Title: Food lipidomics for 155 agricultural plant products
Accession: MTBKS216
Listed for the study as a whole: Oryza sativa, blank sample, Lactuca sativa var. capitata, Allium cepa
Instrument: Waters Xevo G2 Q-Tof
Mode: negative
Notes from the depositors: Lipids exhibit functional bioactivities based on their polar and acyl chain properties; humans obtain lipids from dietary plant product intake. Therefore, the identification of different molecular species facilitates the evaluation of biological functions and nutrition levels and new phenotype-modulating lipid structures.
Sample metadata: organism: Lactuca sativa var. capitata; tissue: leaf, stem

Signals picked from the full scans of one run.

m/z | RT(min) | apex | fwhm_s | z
882.613 | 4.80 | 2.2e2 | 3 | -
982.553 | 4.80 | 2.0e2 | 3 | -
738.507 | 4.80 | 1.4e2 | 4 | -
1584.227 | 4.80 | 3.9e2 | 2 | -
953.503 | 4.80 | 2.4e2 | 4 | -
995.501 | 4.80 | 2.2e2 | 4 | 1
848.591 | 4.81 | 1.9e2 | 4 | -
846.575 | 4.81 | 1.5e2 | 2 | -
992.509 | 4.82 | 2.6e2 | 4 | -
874.670 | 4.82 | 2.0e2 | 3 | -
1583.226 | 4.82 | 1.5e2 | 2 | -
1020.505 | 4.83 | 4.6e2 | 4 | 1
1018.508 | 4.83 | 3.0e2 | 4 | -
944.628 | 4.83 | 3.0e2 | 4 | 1
693.442 | 4.83 | 2.0e2 | 4 | -
1017.697 | 4.84 | 5.5e2 | 2 | -
972.640 | 4.84 | 2.2e2 | 3 | -
756.550 | 4.84 | 1.8e2 | 4 | -
854.600 | 4.84 | 5.3e2 | 3 | -
955.649 | 4.84 | 3.7e2 | 4 | -
160.844 | 4.84 | 1.9e2 | 9 | -
866.607 | 4.84 | 1.6e2 | 7 | -
1019.685 | 4.85 | 1.9e2 | 3 | -
939.528 | 4.85 | 1.5e2 | 3 | -
695.475 | 4.86 | 3.4e2 | 4 | 1
824.541 | 4.86 | 3.1e2 | 6 | -
952.545 | 4.86 | 2.8e2 | 3 | -
929.701 | 4.86 | 1.6e2 | 2 | -
1008.672 | 4.86 | 1.6e2 | 4 | -
936.623 | 4.86 | 1.3e2 | 2 | -
782.574 | 4.86 | 4.0e2 | 2 | -
713.567 | 4.86 | 3.9e2 | 5 | -
783.575 | 4.86 | 3.9e2 | 3 | -
801.546 | 4.86 | 3.2e2 | 2 | -
827.580 | 4.86 | 2.7e2 | 7 | -
740.600 | 4.86 | 2.0e2 | 2 | -
900.655 | 4.86 | 1.7e2 | 3 | -
873.600 | 4.86 | 1.5e2 | 3 | -
144.885 | 4.86 | 1.4e2 | 3 | -
848.579 | 4.87 | 1.4e2 | 2 | -
882.622 | 4.88 | 3.2e2 | 1 | -
846.574 | 4.88 | 2.2e2 | 3 | -
467.443 | 4.88 | 3.6e2 | 3 | -
671.475 | 4.88 | 2.9e2 | 6 | -
697.484 | 4.88 | 2.0e2 | 6 | -
909.573 | 4.88 | 1.5e2 | 3 | -
162.840 | 4.88 | 2.9e2 | 3 | -
651.475 | 4.89 | 2.4e2 | 2 | -
912.536 | 4.89 | 2.1e2 | 2 | -
320.722 | 4.89 | 1.7e2 | 2 | -
888.661 | 4.90 | 2.5e2 | 1 | -
866.591 | 4.90 | 2.3e2 | 2 | -
829.590 | 4.90 | 2.1e2 | 3 | -
685.475 | 4.90 | 1.7e2 | 3 | -
821.576 | 4.90 | 3.0e2 | 1 | -
685.495 | 4.90 | 2.3e2 | 2 | -
219.845 | 4.91 | 3.5e2 | 4 | -
828.571 | 4.91 | 3.5e2 | 2 | -
832.615 | 4.91 | 2.3e2 | 2 | -
467.455 | 4.91 | 1.9e2 | 2 | -
914.678 | 4.91 | 1.7e2 | 2 | -
898.578 | 4.91 | 1.4e2 | 2 | -
199.805 | 4.91 | 3.2e2 | 3 | -
801.564 | 4.91 | 2.3e2 | 5 | -
852.574 | 4.91 | 2.1e2 | 2 | -
874.600 | 4.91 | 2.0e2 | 2 | -
693.437 | 4.91 | 1.9e2 | 2 | -
255.818 | 4.92 | 3.4e2 | 4 | -
767.588 | 4.92 | 3.2e2 | 2 | -
858.609 | 4.92 | 1.6e2 | 5 | -
768.572 | 4.92 | 5.4e2 | 2 | -
828.583 | 4.92 | 4.4e2 | 2 | -
834.636 | 4.92 | 2.0e2 | 2 | -
848.574 | 4.92 | 1.4e2 | 3 | -
827.575 | 4.93 | 2.7e2 | 3 | -
741.551 | 4.93 | 2.6e2 | 2 | -
696.479 | 4.93 | 2.6e2 | 3 | -
672.468 | 4.93 | 2.3e2 | 2 | -
825.557 | 4.93 | 1.9e2 | 3 | -
144.881 | 4.93 | 2.8e2 | 11 | -
320.720 | 4.94 | 3.6e2 | 2 | -
144.886 | 4.94 | 3.0e2 | 3 | -
693.458 | 4.94 | 2.2e2 | 4 | -
639.577 | 4.94 | 1.6e2 | 2 | -
674.555 | 4.94 | 4.3e2 | 3 | -
160.841 | 4.94 | 2.6e2 | 4 | -
861.634 | 4.94 | 2.1e2 | 1 | -
982.520 | 4.94 | 3.2e2 | 1 | -
671.552 | 4.94 | 2.1e2 | 3 | -
714.509 | 4.94 | 1.8e2 | 3 | -
694.445 | 4.94 | 1.7e2 | 2 | -
852.557 | 4.95 | 5.3e2 | 3 | -
671.463 | 4.95 | 4.8e2 | 6 | -
913.685 | 4.95 | 2.7e2 | 3 | -
219.848 | 4.95 | 3.8e2 | 3 | -
701.575 | 4.95 | 3.6e2 | 4 | -
162.839 | 4.95 | 1.6e2 | 3 | -
675.549 | 4.95 | 1.3e2 | 2 | -
684.578 | 4.96 | 4.9e2 | 3 | -
824.553 | 4.96 | 4.8e2 | 2 | -
672.474 | 4.96 | 2.8e2 | 3 | -
728.591 | 4.96 | 2.0e2 | 5 | -
803.578 | 4.96 | 3.3e2 | 5 | -
221.849 | 4.96 | 1.6e2 | 5 | -
524.399 | 4.96 | 1.5e2 | 3 | -
694.305 | 4.96 | 1.4e2 | 4 | -
710.593 | 4.97 | 4.6e2 | 3 | -
857.598 | 4.97 | 4.1e2 | 3 | -
123.058 | 4.97 | 1.9e2 | 3 | -
255.825 | 4.97 | 1.5e2 | 2 | -
727.593 | 4.98 | 4.6e2 | 5 | -
701.566 | 4.98 | 3.9e2 | 5 | -
958.694 | 4.98 | 1.6e2 | 5 | -
802.564 | 4.99 | 5.0e2 | 7 | -
463.401 | 4.99 | 1.4e2 | 4 | -
769.576 | 5.00 | 3.1e2 | 2 | -
742.550 | 5.00 | 1.9e2 | 3 | -
703.578 | 5.00 | 1.7e2 | 3 | -
794.570 | 5.01 | 4.3e2 | 2 | -
664.595 | 5.01 | 4.1e2 | 5 | -
148.053 | 5.01 | 1.9e2 | 4 | -
162.842 | 5.01 | 1.6e2 | 4 | -
831.601 | 5.02 | 2.8e2 | 4 | -
917.663 | 5.02 | 4.7e2 | 2 | -
150.067 | 5.02 | 2.2e2 | 1 | -
932.636 | 5.02 | 1.9e2 | 4 | -
160.845 | 5.02 | 1.4e2 | 2 | -
462.408 | 5.03 | 5.4e2 | 1 | -
866.636 | 5.03 | 5.3e2 | 3 | -
926.619 | 5.03 | 4.6e2 | 3 | -
828.557 | 5.03 | 2.3e2 | 1 | -
142.884 | 5.03 | 1.9e2 | 2 | -
136.052 | 5.03 | 1.8e2 | 3 | -
938.532 | 5.03 | 1.4e2 | 5 | -
320.719 | 5.03 | 3.1e2 | 3 | -
800.540 | 5.03 | 3.0e2 | 3 | -
138.028 | 5.03 | 1.5e2 | 2 | -
854.674 | 5.03 | 4.6e2 | 2 | -
1044.698 | 5.03 | 2.9e2 | 2 | -
1060.677 | 5.03 | 2.7e2 | 2 | -
783.569 | 5.03 | 2.6e2 | 3 | -
952.533 | 5.03 | 2.2e2 | 2 | -
833.528 | 5.03 | 1.8e2 | 2 | -
869.542 | 5.03 | 1.5e2 | 2 | -
755.560 | 5.04 | 4.0e2 | 3 | 1
702.567 | 5.04 | 3.8e2 | 3 | -
794.581 | 5.04 | 3.4e2 | 2 | -
927.632 | 5.04 | 2.6e2 | 3 | -
879.540 | 5.04 | 2.5e2 | 1 | -
124.056 | 5.04 | 1.9e2 | 2 | -
1061.696 | 5.04 | 1.6e2 | 2 | -
919.684 | 5.04 | 1.4e2 | 3 | -
182.838 | 5.04 | 2.6e2 | 1 | -
838.554 | 5.04 | 2.3e2 | 2 | -
912.531 | 5.04 | 1.6e2 | 2 | -
855.592 | 5.05 | 3.0e2 | 1 | -
627.476 | 5.05 | 2.2e2 | 2 | -
867.666 | 5.05 | 1.9e2 | 2 | -
939.559 | 5.05 | 1.5e2 | 3 | -
826.563 | 5.05 | 2.9e2 | 2 | -
953.649 | 5.05 | 2.8e2 | 3 | -
199.802 | 5.05 | 2.0e2 | 3 | -
669.454 | 5.05 | 1.9e2 | 4 | -
1045.684 | 5.05 | 1.8e2 | 1 | -
918.681 | 5.06 | 3.9e2 | 2 | -
865.577 | 5.06 | 2.2e2 | 2 | -
956.550 | 5.06 | 2.1e2 | 2 | -
841.593 | 5.06 | 4.6e2 | 1 | -
829.592 | 5.06 | 3.5e2 | 2 | -
594.431 | 5.06 | 2.7e2 | 2 | -
940.573 | 5.06 | 1.3e2 | 2 | -
897.653 | 5.06 | 2.7e2 | 4 | -
1043.686 | 5.06 | 2.3e2 | 2 | -
943.502 | 5.06 | 1.9e2 | 2 | -
162.840 | 5.07 | 3.1e2 | 2 | -
970.530 | 5.07 | 3.1e2 | 3 | -
812.540 | 5.07 | 3.0e2 | 3 | -
106.044 | 5.07 | 2.9e2 | 2 | -
956.523 | 5.07 | 2.7e2 | 3 | -
696.473 | 5.07 | 1.7e2 | 3 | -
638.516 | 5.07 | 1.6e2 | 2 | -
854.682 | 5.07 | 1.7e2 | 2 | -
197.806 | 5.08 | 5.5e2 | 5 | -
1069.689 | 5.08 | 2.5e2 | 2 | -
824.559 | 5.08 | 2.3e2 | 2 | -
123.056 | 5.08 | 1.7e2 | 2 | -
856.604 | 5.08 | 3.6e2 | 3 | -
144.882 | 5.08 | 3.2e2 | 6 | -
870.605 | 5.08 | 3.0e2 | 3 | -
969.518 | 5.08 | 2.5e2 | 3 | -
968.536 | 5.08 | 1.5e2 | 4 | -
1109.670 | 5.08 | 1.3e2 | 2 | -
826.577 | 5.09 | 3.6e2 | 1 | -
767.554 | 5.09 | 3.2e2 | 3 | -
160.841 | 5.09 | 2.2e2 | 4 | -
219.845 | 5.09 | 2.0e2 | 5 | -
833.510 | 5.09 | 1.5e2 | 4 | -
954.540 | 5.09 | 5.6e2 | 3 | 1
695.465 | 5.09 | 4.6e2 | 3 | -
955.524 | 5.09 | 3.4e2 | 5 | -
